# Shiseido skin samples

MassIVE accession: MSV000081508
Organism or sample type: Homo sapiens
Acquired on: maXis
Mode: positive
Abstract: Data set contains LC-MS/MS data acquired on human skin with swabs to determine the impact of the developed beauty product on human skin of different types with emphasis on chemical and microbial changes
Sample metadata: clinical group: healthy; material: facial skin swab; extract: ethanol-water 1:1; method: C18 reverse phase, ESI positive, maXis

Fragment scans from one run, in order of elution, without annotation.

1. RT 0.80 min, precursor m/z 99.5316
dominant [>60%]: 88.022 97.032. major [25-60%]: 80.992 81.081 97.004.

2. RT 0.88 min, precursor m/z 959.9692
dominant [>60%]: 959.973. minor [5-25%]: 217.100 546.402 546.898 763.239 814.633 815.878 822.167 900.709 914.672 924.598 950.984 954.601 958.017.

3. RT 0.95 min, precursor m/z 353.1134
dominant [>60%]: 307.104. minor [5-25%]: 101.058 175.027 193.041 219.052 237.065 263.079 263.104 281.090 308.131 308.905 320.874 330.903 351.191.

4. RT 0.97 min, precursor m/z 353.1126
dominant [>60%]: 307.106. major [25-60%]: 308.109. minor [5-25%]: 175.029 225.065 263.078 290.895 309.108 343.877 347.914 351.218. trace [<5%]: 219.063 272.844 272.883 315.015.

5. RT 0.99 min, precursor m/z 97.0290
dominant [>60%]: 95.020. major [25-60%]: 90.132 90.679.

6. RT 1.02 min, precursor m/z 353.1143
dominant [>60%]: 307.107. minor [5-25%]: 219.051 237.073 237.860 263.080 264.084 274.070 278.861 281.083 305.090 308.110 308.910 353.111. trace [<5%]: 311.883.

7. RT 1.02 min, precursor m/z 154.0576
dominant [>60%]: 154.056. major [25-60%]: 125.003. minor [5-25%]: 132.041 141.048 145.013.

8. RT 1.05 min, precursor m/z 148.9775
dominant [>60%]: 84.960 114.044 130.964. major [25-60%]: 87.043 113.972 132.005. minor [5-25%]: 107.068 126.909.

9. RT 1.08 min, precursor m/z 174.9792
dominant [>60%]: 174.983. major [25-60%]: 156.960. minor [5-25%]: 106.990 120.952 125.002 134.978 135.982 140.000 144.979 148.020 158.009. trace [<5%]: 138.965 139.966 158.970.

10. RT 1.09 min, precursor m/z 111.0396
dominant [>60%]: 88.021 91.029 99.013 111.043. major [25-60%]: 87.004 97.026. minor [5-25%]: 75.930 90.924.

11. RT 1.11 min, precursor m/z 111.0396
dominant [>60%]: 88.023. major [25-60%]: 79.021. minor [5-25%]: 74.973 87.007 91.027 97.028 100.025.

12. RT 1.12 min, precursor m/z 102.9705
dominant [>60%]: 84.961. major [25-60%]: 79.019 88.023 102.970. minor [5-25%]: 91.026 97.027. trace [<5%]: 96.951.

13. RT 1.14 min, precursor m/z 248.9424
dominant [>60%]: 186.900 199.935 209.947 211.910 215.086 230.940 232.054. major [25-60%]: 185.012 187.033 204.936 212.923 221.031 221.078 232.933.

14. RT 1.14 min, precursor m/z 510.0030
dominant [>60%]: 498.495 507.503. minor [5-25%]: 237.953 290.891 344.826 380.989 400.365 404.134 424.829 440.809 455.965 470.029 502.110 507.993.

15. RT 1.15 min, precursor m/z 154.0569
dominant [>60%]: 154.058. minor [5-25%]: 106.966 119.034 124.971 125.008 132.045 133.977 136.997.

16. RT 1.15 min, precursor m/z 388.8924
dominant [>60%]: 368.880 388.890. major [25-60%]: 247.878 251.904 266.841 292.900 324.828 328.374 332.866 334.870 335.853 359.250 369.884 370.871.

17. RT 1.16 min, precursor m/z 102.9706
dominant [>60%]: 84.959. major [25-60%]: 102.969. minor [5-25%]: 100.990.

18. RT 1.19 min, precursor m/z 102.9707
dominant [>60%]: 84.961. minor [5-25%]: 88.022 88.524 102.967.

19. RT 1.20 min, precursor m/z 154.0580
dominant [>60%]: 154.057. major [25-60%]: 119.039 132.044. minor [5-25%]: 97.019 113.965 118.944 133.980 134.945 134.983 142.982. trace [<5%]: 151.835.

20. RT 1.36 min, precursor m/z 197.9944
dominant [>60%]: 174.972. major [25-60%]: 160.967 176.972 180.012 192.982. minor [5-25%]: 84.959 186.819 186.937.

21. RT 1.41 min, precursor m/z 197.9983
dominant [>60%]: 174.982. major [25-60%]: 140.957 174.962 193.987 194.993. minor [5-25%]: 124.029 138.943 138.965 172.900 178.969 179.920 188.974 194.907.

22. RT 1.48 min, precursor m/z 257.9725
dominant [>60%]: 239.149. minor [5-25%]: 89.067 90.065 133.086 134.092 177.106 195.130 238.918 239.248 240.158. trace [<5%]: 132.039 139.049 234.956 252.976.

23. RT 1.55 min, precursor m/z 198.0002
dominant [>60%]: 174.972. major [25-60%]: 152.953 176.978 180.947 188.979.

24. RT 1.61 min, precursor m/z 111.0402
dominant [>60%]: 84.977 88.026 92.984 100.032.

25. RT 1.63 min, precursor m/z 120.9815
dominant [>60%]: 84.960. major [25-60%]: 102.969 120.982. minor [5-25%]: 85.000.

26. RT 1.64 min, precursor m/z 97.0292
dominant [>60%]: 87.005. minor [5-25%]: 95.340.

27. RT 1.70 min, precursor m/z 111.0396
dominant [>60%]: 99.530. major [25-60%]: 90.523 98.513. minor [5-25%]: 79.015 88.025 107.499 107.752 108.537.

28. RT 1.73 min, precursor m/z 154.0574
dominant [>60%]: 154.058. minor [5-25%]: 93.032 97.008 97.039 100.981 101.026 117.039 123.040 125.008 132.044 142.986 145.019. trace [<5%]: 118.947 124.970.

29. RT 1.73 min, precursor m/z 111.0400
dominant [>60%]: 88.025 100.033. major [25-60%]: 96.008 99.012. minor [5-25%]: 87.005 91.097.

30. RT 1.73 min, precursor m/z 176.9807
dominant [>60%]: 176.981. minor [5-25%]: 142.959 158.006 158.971 159.971 174.977 174.992.

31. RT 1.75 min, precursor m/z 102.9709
dominant [>60%]: 84.960. minor [5-25%]: 102.971.

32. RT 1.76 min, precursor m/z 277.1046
dominant [>60%]: 277.103. minor [5-25%]: 87.044 180.915 194.912 212.918 216.940 229.924 230.934 234.947 248.940 257.973 269.926 275.105. trace [<5%]: 252.951.

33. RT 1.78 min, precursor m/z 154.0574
dominant [>60%]: 154.057. major [25-60%]: 132.044. minor [5-25%]: 100.987 101.025 106.973 110.030 119.036 125.000 133.979. trace [<5%]: 80.071 88.954 106.990 118.025 135.060.

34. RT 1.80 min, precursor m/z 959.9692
dominant [>60%]: 959.964. minor [5-25%]: 565.926 633.027 711.923 712.128 718.184 811.141 855.643 902.655 957.966 958.100. trace [<5%]: 250.846 543.105 819.882.

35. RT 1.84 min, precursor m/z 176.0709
dominant [>60%]: 176.071. minor [5-25%]: 95.084 97.005 100.991 113.961 132.040 145.017 154.058 156.980 157.978 158.001 158.970 164.978 169.024.

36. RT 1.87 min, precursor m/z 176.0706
dominant [>60%]: 176.070. minor [5-25%]: 132.043 154.058 156.973. trace [<5%]: 102.968 113.990 115.038 119.038 125.002 149.031 158.006 158.960 159.965 164.982.

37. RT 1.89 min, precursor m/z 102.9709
dominant [>60%]: 84.962 88.024 97.028 102.971. minor [5-25%]: 99.025.

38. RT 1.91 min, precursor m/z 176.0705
dominant [>60%]: 176.070. minor [5-25%]: 132.042 154.056 156.971. trace [<5%]: 104.031 106.990 119.998 125.006 135.047 138.964 147.006 157.962 158.969 159.970.

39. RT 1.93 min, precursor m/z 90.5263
dominant [>60%]: 88.024. minor [5-25%]: 79.016 88.522.

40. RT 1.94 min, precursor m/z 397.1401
dominant [>60%]: 351.133. minor [5-25%]: 237.065 263.081 307.106 352.137. trace [<5%]: 219.049.

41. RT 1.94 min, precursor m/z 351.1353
dominant [>60%]: 351.140. major [25-60%]: 349.191. minor [5-25%]: 193.041 263.083 264.894 280.907 307.111 308.372 308.905 314.878 332.889 334.903 338.901 340.377.

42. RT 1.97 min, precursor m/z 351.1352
dominant [>60%]: 351.135. minor [5-25%]: 123.045 151.103 189.049 193.039 237.064 255.879 281.090 291.867 307.107 310.868 314.390 331.226 349.184.

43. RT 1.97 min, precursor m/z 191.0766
dominant [>60%]: 191.076. major [25-60%]: 174.969. minor [5-25%]: 86.955 89.027 144.000 154.946 162.008 179.114 181.041.

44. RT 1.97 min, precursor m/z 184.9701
dominant [>60%]: 133.980 184.973. major [25-60%]: 84.962 96.992 115.016 160.971 166.965 183.130. minor [5-25%]: 125.986 141.961 164.959 165.995 172.973 174.984.

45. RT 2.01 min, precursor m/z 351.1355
dominant [>60%]: 351.138. minor [5-25%]: 207.057 230.925 236.045 247.886 260.835 263.129 290.898 307.111 308.114 310.011 322.814 334.911 340.892.

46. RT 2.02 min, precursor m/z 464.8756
dominant [>60%]: 351.134 368.885 446.857. major [25-60%]: 314.853 332.869 350.879 356.809 369.878 373.110 392.827 428.848 464.877. minor [5-25%]: 242.901 419.113.

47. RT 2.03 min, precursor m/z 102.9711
dominant [>60%]: 84.963 88.024 97.027 102.970. major [25-60%]: 88.039. minor [5-25%]: 81.892.

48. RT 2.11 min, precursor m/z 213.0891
dominant [>60%]: 213.089. minor [5-25%]: 132.040 145.055 160.056 166.923 172.967 175.024 182.077 200.940. trace [<5%]: 173.927 175.932.

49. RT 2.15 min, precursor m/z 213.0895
dominant [>60%]: 213.088. minor [5-25%]: 145.055 148.057 160.055 162.014 167.066 182.071 191.075 201.983. trace [<5%]: 156.118 169.058 170.966 188.971 193.942.

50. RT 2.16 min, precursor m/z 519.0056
dominant [>60%]: 507.499. minor [5-25%]: 299.919 346.865 387.143 417.823 434.016 451.500 463.142 478.338 480.491 498.497 500.709 513.801 517.291.

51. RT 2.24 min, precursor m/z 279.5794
dominant [>60%]: 185.084. major [25-60%]: 153.050 239.931 259.068 268.072. minor [5-25%]: 156.030 175.932 219.058 221.923 231.933 251.081 251.915 269.029 270.929.

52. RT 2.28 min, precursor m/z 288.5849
dominant [>60%]: 185.080 268.071. major [25-60%]: 259.055 277.076. minor [5-25%]: 153.043 161.013 174.897 183.065 199.042 202.042 215.050 217.058 268.712 268.917.

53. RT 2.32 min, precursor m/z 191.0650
dominant [>60%]: 143.997 162.008 191.066. major [25-60%]: 125.985 160.939 162.998 167.971 169.051 172.990 174.970 182.057. minor [5-25%]: 84.979 160.047 167.054.

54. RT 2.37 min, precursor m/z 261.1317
dominant [>60%]: 261.131. minor [5-25%]: 166.904. trace [<5%]: 149.013 205.066 206.074 217.932 224.997 227.059 234.080 234.948 239.934 242.920 244.155 245.110.

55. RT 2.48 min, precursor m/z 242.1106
dominant [>60%]: 242.109. minor [5-25%]: 176.070 198.082 220.095. trace [<5%]: 167.051 174.077 178.068 193.944 201.043 207.051 211.090 219.054 230.929 239.931.

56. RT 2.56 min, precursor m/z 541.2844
dominant [>60%]: 541.282. minor [5-25%]: 175.037 181.055 367.106 499.146 507.490 539.189. trace [<5%]: 181.024 286.047 315.143 419.998 428.855 451.987 486.828.

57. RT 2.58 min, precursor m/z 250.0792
dominant [>60%]: 250.080. minor [5-25%]: 97.030 107.050 115.039 125.019 184.000 184.055 193.062 194.043 194.950 202.068 205.051 219.017 237.026.

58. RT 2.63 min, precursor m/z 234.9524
dominant [>60%]: 234.952. minor [5-25%]: 145.065 164.978 165.004 175.932 183.932 191.939 198.928 200.935 201.925 216.136 216.940 217.941 219.955.

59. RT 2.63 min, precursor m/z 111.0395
dominant [>60%]: 88.026 97.028. major [25-60%]: 77.998 79.015 82.025 100.032. minor [5-25%]: 99.014 99.926.

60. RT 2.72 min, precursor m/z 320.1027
dominant [>60%]: 311.096 320.101. major [25-60%]: 167.071 249.114. minor [5-25%]: 98.974 158.995 177.014 179.077 207.045 219.101 270.050 272.119 276.085 278.919.
